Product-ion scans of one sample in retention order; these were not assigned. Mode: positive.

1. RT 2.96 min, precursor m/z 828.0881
|| Mass || Abundance ||
|| 129.1018 || 999 ||
|| 828.0876 || 291 ||
|| 226.1185 || 234 ||
|| 244.1288 || 208 ||
|| 183.1487 || 142 ||
|| 240.1340 || 137 ||
|| 84.0815 || 131 ||
|| 213.0874 || 109 ||
|| 187.0705 || 107 ||
|| 217.0826 || 97 ||
|| 442.2261 || 94 ||
|| 313.1865 || 90 ||
|| 185.0904 || 82 ||
|| 355.1609 || 76 ||

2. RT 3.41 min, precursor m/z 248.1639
|| Mass || Abundance ||
|| 220.1321 || 999 ||
|| 174.1271 || 679 ||
|| 248.1648 || 527 ||
|| 131.0843 || 160 ||
|| 221.1364 || 108 ||
|| 175.1328 || 89 ||
|| 176.1431 || 89 ||
|| 98.0962 || 75 ||
|| 129.0700 || 60 ||
|| 103.0543 || 47 ||
|| 70.0662 || 40 ||
|| 91.0546 || 39 ||
|| 142.0883 || 35 ||

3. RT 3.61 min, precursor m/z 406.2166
|| Mass || Abundance ||
|| 406.2162 || 999 ||
|| 403.7118 || 149 ||
|| 403.1996 || 124 ||

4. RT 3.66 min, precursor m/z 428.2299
|| Mass || Abundance ||
|| 428.2281 || 999 ||
|| 425.7224 || 259 ||
|| 425.2193 || 195 ||
|| 89.0611 || 70 ||
|| 277.0892 || 52 ||

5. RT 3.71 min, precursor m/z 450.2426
|| Mass || Abundance ||
|| 450.2420 || 999 ||
|| 447.2329 || 262 ||
|| 447.7390 || 133 ||
|| 277.1015 || 73 ||
|| 448.2376 || 51 ||
|| 233.0695 || 45 ||
|| 133.0838 || 43 ||
|| 425.2247 || 42 ||
|| 177.1078 || 35 ||
|| 207.0543 || 31 ||

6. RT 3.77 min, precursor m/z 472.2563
|| Mass || Abundance ||
|| 472.2555 || 999 ||
|| 469.2468 || 220 ||
|| 469.7474 || 95 ||
|| 470.2471 || 49 ||
|| 133.0831 || 45 ||
|| 240.1148 || 45 ||
|| 251.0791 || 44 ||
|| 218.0989 || 32 ||

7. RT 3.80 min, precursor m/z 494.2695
|| Mass || Abundance ||
|| 494.2693 || 999 ||
|| 491.2600 || 129 ||
|| 491.7621 || 109 ||
|| 133.0854 || 27 ||
|| 89.0598 || 26 ||
|| 492.2593 || 25 ||
|| 177.1113 || 17 ||
|| 144.0760 || 16 ||
|| 492.7547 || 15 ||
|| 251.0757 || 14 ||
|| 240.1081 || 13 ||
|| 233.0707 || 13 ||
|| 277.0944 || 10 ||

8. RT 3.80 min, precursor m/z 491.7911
|| Mass || Abundance ||
|| 144.0784 || 999 ||
|| 133.0850 || 821 ||
|| 166.0896 || 560 ||
|| 262.1250 || 503 ||
|| 177.1122 || 314 ||
|| 277.0867 || 303 ||

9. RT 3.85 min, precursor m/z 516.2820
|| Mass || Abundance ||
|| 516.2819 || 999 ||
|| 513.2739 || 77 ||
|| 513.7742 || 69 ||
|| 177.1124 || 33 ||
|| 133.0862 || 29 ||
|| 514.2814 || 26 ||
|| 89.0607 || 23 ||
|| 144.0757 || 18 ||
|| 166.0926 || 15 ||
|| 240.1102 || 14 ||
|| 188.1040 || 10 ||
|| 221.1417 || 9 ||

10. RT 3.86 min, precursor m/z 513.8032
|| Mass || Abundance ||
|| 133.0846 || 999 ||
|| 89.0587 || 799 ||
|| 177.1125 || 652 ||
|| 218.0966 || 464 ||

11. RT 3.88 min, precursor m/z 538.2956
|| Mass || Abundance ||
|| 538.2943 || 999 ||
|| 535.2853 || 65 ||
|| 535.7859 || 45 ||
|| 536.2896 || 27 ||
|| 133.0860 || 22 ||
|| 144.0795 || 17 ||
|| 89.0609 || 12 ||
|| 177.1109 || 11 ||
|| 166.0905 || 7 ||
|| 218.1014 || 6 ||
|| 251.0798 || 6 ||
|| 221.1395 || 5 ||
|| 513.2827 || 5 ||
|| 240.1096 || 5 ||

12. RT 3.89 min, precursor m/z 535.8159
|| Mass || Abundance ||
|| 133.0858 || 999 ||
|| 144.0778 || 576 ||
|| 89.0613 || 572 ||
|| 177.1111 || 449 ||
|| 166.0892 || 397 ||
|| 124.0824 || 219 ||
|| 262.1231 || 193 ||
|| 218.0988 || 165 ||
|| 513.2791 || 158 ||
|| 491.2638 || 149 ||

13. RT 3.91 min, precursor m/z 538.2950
|| Mass || Abundance ||
|| 538.2952 || 999 ||
|| 133.0869 || 167 ||
|| 535.2883 || 81 ||
|| 89.0590 || 68 ||
|| 177.1118 || 54 ||
|| 124.0837 || 53 ||
|| 102.0691 || 33 ||
|| 73.0283 || 31 ||
|| 535.7859 || 31 ||
|| 175.0955 || 20 ||

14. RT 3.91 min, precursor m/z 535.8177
|| Mass || Abundance ||
|| 89.0611 || 999 ||
|| 133.0863 || 943 ||
|| 102.0671 || 466 ||
|| 177.1130 || 389 ||
|| 146.0950 || 332 ||
|| 124.0801 || 280 ||
|| 111.0737 || 235 ||
|| 155.0944 || 154 ||

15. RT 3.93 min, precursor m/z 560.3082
|| Mass || Abundance ||
|| 560.3081 || 999 ||
|| 557.2941 || 73 ||
|| 557.7995 || 36 ||
|| 89.0611 || 30 ||
|| 144.0774 || 22 ||
|| 133.0856 || 21 ||
|| 558.3016 || 19 ||
|| 188.1033 || 12 ||
|| 558.8062 || 11 ||
|| 177.1129 || 10 ||

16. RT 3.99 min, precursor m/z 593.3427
|| Mass || Abundance ||
|| 133.0854 || 999 ||
|| 177.1121 || 535 ||
|| 144.0759 || 525 ||
|| 89.0602 || 506 ||
|| 166.0895 || 241 ||
|| 221.1381 || 159 ||
|| 188.1041 || 141 ||
|| 155.1007 || 104 ||
|| 134.0890 || 84 ||
|| 102.0690 || 68 ||
|| 331.1738 || 60 ||
|| 199.0946 || 56 ||
|| 175.0982 || 56 ||
|| 178.1153 || 56 ||

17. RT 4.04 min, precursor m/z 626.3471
|| Mass || Abundance ||
|| 623.0291 || 999 ||
|| 626.3459 || 700 ||
|| 624.0308 || 276 ||
|| 541.0082 || 120 ||
|| 622.0291 || 55 ||
|| 478.9893 || 46 ||
|| 623.3383 || 44 ||
|| 540.0067 || 41 ||
|| 623.8392 || 39 ||
|| 133.0861 || 34 ||
|| 542.0090 || 33 ||
|| 559.0170 || 32 ||
|| 476.9948 || 30 ||

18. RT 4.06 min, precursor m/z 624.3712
|| Mass || Abundance ||
|| 622.0270 || 999 ||
|| 540.0042 || 108 ||
|| 477.9878 || 41 ||
|| 558.0151 || 38 ||

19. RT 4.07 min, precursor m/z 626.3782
|| Mass || Abundance ||
|| 623.0298 || 999 ||
|| 624.0311 || 279 ||
|| 541.0081 || 136 ||
|| 133.0863 || 90 ||
|| 622.0253 || 47 ||
|| 89.0601 || 45 ||
|| 102.0672 || 39 ||
|| 559.0191 || 39 ||
|| 478.9913 || 35 ||

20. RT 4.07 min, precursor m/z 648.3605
|| Mass || Abundance ||
|| 648.3600 || 999 ||
|| 645.3512 || 59 ||
|| 133.0848 || 51 ||
|| 144.0779 || 31 ||
|| 645.8542 || 30 ||
|| 646.3555 || 28 ||
|| 89.0606 || 26 ||
|| 177.1109 || 21 ||
|| 166.0907 || 16 ||
|| 134.0889 || 11 ||
|| 102.0683 || 9 ||
|| 124.0779 || 9 ||
|| 178.1150 || 9 ||
|| 221.1418 || 8 ||

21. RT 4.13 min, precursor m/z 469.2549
|| Mass || Abundance ||
|| 467.2496 || 999 ||
|| 469.2541 || 625 ||
|| 133.0856 || 225 ||
|| 251.0797 || 185 ||
|| 89.0614 || 162 ||
|| 144.0753 || 132 ||
|| 207.0535 || 94 ||
|| 233.0672 || 90 ||
|| 177.1121 || 87 ||
|| 277.0942 || 67 ||
|| 102.0692 || 66 ||
|| 262.1274 || 58 ||
|| 163.0270 || 56 ||
|| 218.0970 || 45 ||

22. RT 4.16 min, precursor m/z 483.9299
|| Mass || Abundance ||
|| 481.9221 || 999 ||
|| 483.9286 || 964 ||
|| 482.2588 || 722 ||
|| 133.0863 || 378 ||
|| 177.1116 || 211 ||
|| 89.0608 || 160 ||
|| 144.0781 || 155 ||
|| 277.0946 || 147 ||
|| 124.0830 || 120 ||
|| 233.0657 || 106 ||
|| 251.0780 || 89 ||
|| 467.2547 || 84 ||
|| 196.0907 || 78 ||
|| 221.1368 || 74 ||

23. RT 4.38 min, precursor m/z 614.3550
|| Mass || Abundance ||
|| 133.0855 || 999 ||
|| 177.1116 || 636 ||
|| 89.0604 || 616 ||
|| 102.0673 || 376 ||
|| 144.0773 || 358 ||
|| 124.0804 || 265 ||
|| 221.1375 || 200 ||
|| 166.0898 || 190 ||
|| 146.0932 || 180 ||
|| 188.1034 || 156 ||
|| 155.0986 || 116 ||
|| 117.0890 || 105 ||
|| 80.0551 || 103 ||
|| 481.2607 || 101 ||

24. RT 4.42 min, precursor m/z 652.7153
|| Mass || Abundance ||
|| 133.0853 || 999 ||
|| 177.1118 || 409 ||
|| 89.0603 || 351 ||
|| 102.0680 || 245 ||
|| 124.0804 || 243 ||
|| 144.0774 || 228 ||
|| 146.0932 || 179 ||
|| 155.0995 || 117 ||
|| 221.1375 || 116 ||
|| 188.1028 || 95 ||
|| 166.0887 || 89 ||
|| 80.0557 || 72 ||
|| 134.0888 || 65 ||
|| 210.1156 || 57 ||

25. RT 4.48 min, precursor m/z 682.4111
|| Mass || Abundance ||
|| 133.0853 || 999 ||
|| 89.0597 || 489 ||
|| 124.0814 || 340 ||
|| 102.0683 || 335 ||
|| 177.1118 || 334 ||
|| 146.0933 || 197 ||
|| 80.0543 || 142 ||
|| 129.1017 || 131 ||
|| 73.0293 || 112 ||
|| 221.1377 || 108 ||
|| 87.0434 || 101 ||
|| 144.0758 || 96 ||
|| 58.0432 || 96 ||
|| 90.0633 || 73 ||

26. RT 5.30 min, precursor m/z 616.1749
|| Mass || Abundance ||
|| 616.1745 || 999 ||
|| 540.0074 || 504 ||
|| 477.9883 || 450 ||
|| 557.1599 || 420 ||
|| 558.0180 || 311 ||
|| 393.9713 || 243 ||
|| 133.0875 || 237 ||
|| 558.1672 || 171 ||
|| 455.9873 || 167 ||
|| 413.9760 || 140 ||
|| 475.9891 || 126 ||
|| 415.9690 || 122 ||
|| 614.1794 || 119 ||
|| 331.9524 || 118 ||

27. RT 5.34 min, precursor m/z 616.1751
|| Mass || Abundance ||
|| 616.1721 || 999 ||
|| 540.0056 || 739 ||
|| 477.9857 || 430 ||
|| 558.0101 || 340 ||
|| 557.1656 || 313 ||
|| 475.9931 || 236 ||
|| 133.0850 || 232 ||
|| 393.9694 || 215 ||
|| 455.9898 || 140 ||
|| 331.9519 || 127 ||
|| 289.9420 || 108 ||
|| 415.9714 || 107 ||
|| 144.0762 || 103 ||
|| 558.1642 || 102 ||

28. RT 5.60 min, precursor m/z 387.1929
|| Mass || Abundance ||
|| 175.0152 || 999 ||
|| 331.1288 || 469 ||
|| 275.0695 || 140 ||
|| 231.0786 || 99 ||
|| 332.1393 || 84 ||
|| 193.0238 || 69 ||
|| 227.0449 || 60 ||
|| 176.0189 || 58 ||
|| 83.0508 || 55 ||

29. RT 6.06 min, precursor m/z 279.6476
|| Mass || Abundance ||
|| 184.0721 || 999 ||
|| 216.9771 || 429 ||
|| 180.9555 || 367 ||
|| 154.9402 || 355 ||
|| 124.9992 || 341 ||
|| 162.9467 || 329 ||
|| 104.1073 || 325 ||
|| 136.9298 || 324 ||
|| 131.0008 || 323 ||
|| 112.9894 || 296 ||
|| 172.9539 || 277 ||
|| 198.9680 || 264 ||
|| 149.0132 || 226 ||
|| 86.0972 || 177 ||

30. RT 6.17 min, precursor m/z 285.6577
|| Mass || Abundance ||
|| 184.0734 || 999 ||
|| 104.1074 || 612 ||
|| 198.9672 || 423 ||
|| 131.0009 || 341 ||
|| 136.9331 || 338 ||
|| 112.9916 || 333 ||
|| 216.9792 || 333 ||
|| 172.9514 || 220 ||
|| 228.9771 || 199 ||
|| 154.9383 || 190 ||
|| 190.9644 || 190 ||
|| 180.9546 || 185 ||
|| 162.9464 || 161 ||
|| 124.9968 || 127 ||

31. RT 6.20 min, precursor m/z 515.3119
|| Mass || Abundance ||
|| 459.2465 || 999 ||
|| 104.1068 || 404 ||
|| 313.2734 || 269 ||
|| 146.9816 || 186 ||
|| 460.2514 || 164 ||
|| 478.3285 || 132 ||
|| 485.7739 || 67 ||
|| 184.0725 || 66 ||
|| 467.2111 || 53 ||
|| 515.3099 || 46 ||
|| 314.2737 || 40 ||
|| 449.2011 || 39 ||
|| 86.0987 || 36 ||
|| 198.9667 || 35 ||

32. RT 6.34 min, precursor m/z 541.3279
|| Mass || Abundance ||
|| 485.2633 || 999 ||
|| 104.1072 || 525 ||
|| 339.2892 || 252 ||
|| 146.9808 || 209 ||
|| 486.2664 || 182 ||
|| 504.3432 || 130 ||
|| 475.2107 || 110 ||
|| 541.3292 || 91 ||
|| 86.0973 || 63 ||
|| 184.0715 || 61 ||
|| 340.2920 || 51 ||
|| 511.7944 || 50 ||
|| 240.0989 || 45 ||
|| 105.1112 || 41 ||

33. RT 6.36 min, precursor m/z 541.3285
|| Mass || Abundance ||
|| 485.2625 || 999 ||
|| 104.1064 || 242 ||
|| 146.9797 || 239 ||
|| 339.2929 || 205 ||
|| 486.2671 || 172 ||
|| 504.3438 || 133 ||
|| 184.0725 || 99 ||
|| 86.0987 || 56 ||
|| 475.2140 || 53 ||

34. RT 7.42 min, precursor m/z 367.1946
|| Mass || Abundance ||
|| 367.1935 || 999 ||
|| 227.0592 || 86 ||
|| 123.0117 || 59 ||
|| 175.0272 || 49 ||
|| 215.0553 || 47 ||

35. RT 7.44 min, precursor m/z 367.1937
|| Mass || Abundance ||
|| 367.1928 || 999 ||
|| 215.0582 || 62 ||
|| 227.0548 || 61 ||
|| 123.0107 || 50 ||
|| 205.0361 || 41 ||
|| 197.0483 || 39 ||
|| 209.0501 || 36 ||
|| 98.9754 || 35 ||
|| 104.9993 || 35 ||

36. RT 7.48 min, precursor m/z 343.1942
|| Mass || Abundance ||
|| 343.1936 || 999 ||
|| 263.0944 || 49 ||
|| 183.0330 || 43 ||
|| 229.0746 || 38 ||
|| 211.0639 || 32 ||
|| 201.0400 || 30 ||
|| 241.0726 || 25 ||
|| 211.1011 || 23 ||
|| 110.9728 || 22 ||
|| 185.0494 || 22 ||
|| 131.0861 || 22 ||
|| 137.0306 || 21 ||
|| 223.0603 || 19 ||
|| 282.2805 || 19 ||

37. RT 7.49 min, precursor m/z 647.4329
|| Mass || Abundance ||
|| 343.1936 || 999 ||
|| 361.2041 || 451 ||
|| 344.1961 || 212 ||
|| 362.2081 || 107 ||

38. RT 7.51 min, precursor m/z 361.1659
|| Mass || Abundance ||
|| 337.2039 || 999 ||
|| 140.9852 || 191 ||
|| 319.1941 || 187 ||
|| 355.2163 || 160 ||
|| 189.0055 || 159 ||
|| 157.0156 || 153 ||
|| 338.2112 || 141 ||
|| 167.0023 || 135 ||
|| 131.0014 || 132 ||
|| 174.9908 || 115 ||
|| 359.1676 || 101 ||
|| 178.9795 || 95 ||
|| 165.0186 || 94 ||
|| 185.0091 || 91 ||

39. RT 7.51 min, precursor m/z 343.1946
|| Mass || Abundance ||
|| 343.1946 || 999 ||
|| 178.9840 || 59 ||
|| 321.2262 || 47 ||
|| 337.1976 || 47 ||
|| 241.0723 || 46 ||

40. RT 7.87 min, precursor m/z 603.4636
|| Mass || Abundance ||
|| 339.2200 || 999 ||
|| 357.2345 || 370 ||
|| 321.2103 || 175 ||
|| 340.2234 || 173 ||
|| 358.2341 || 95 ||
|| 341.2208 || 48 ||
|| 322.2149 || 41 ||

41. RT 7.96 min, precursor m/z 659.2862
|| Mass || Abundance ||
|| 659.2854 || 999 ||
|| 89.0596 || 26 ||

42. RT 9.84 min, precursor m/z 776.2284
|| Mass || Abundance ||
|| 355.0697 || 999 ||
|| 299.0590 || 576 ||
|| 223.0626 || 417 ||
|| 359.0266 || 371 ||
|| 356.0703 || 345 ||
|| 371.1000 || 322 ||
|| 429.0838 || 216 ||
|| 285.0096 || 194 ||
|| 357.0703 || 180 ||
|| 360.0289 || 174 ||
|| 184.0739 || 138 ||
|| 430.0856 || 129 ||
|| 372.1017 || 111 ||
|| 297.0845 || 106 ||

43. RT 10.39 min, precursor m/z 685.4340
|| Mass || Abundance ||
|| 685.4320 || 999 ||

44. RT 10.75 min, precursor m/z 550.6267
|| Mass || Abundance ||
|| 550.6265 || 999 ||
|| 298.3547 || 22 ||

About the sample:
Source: Homo sapiens
Instrument: impact
Material: intestinal biopsy
Clinical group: inflammatory bowel disease
Keywords: IBD, Biopsy, GNPS, metabolomics
MassIVE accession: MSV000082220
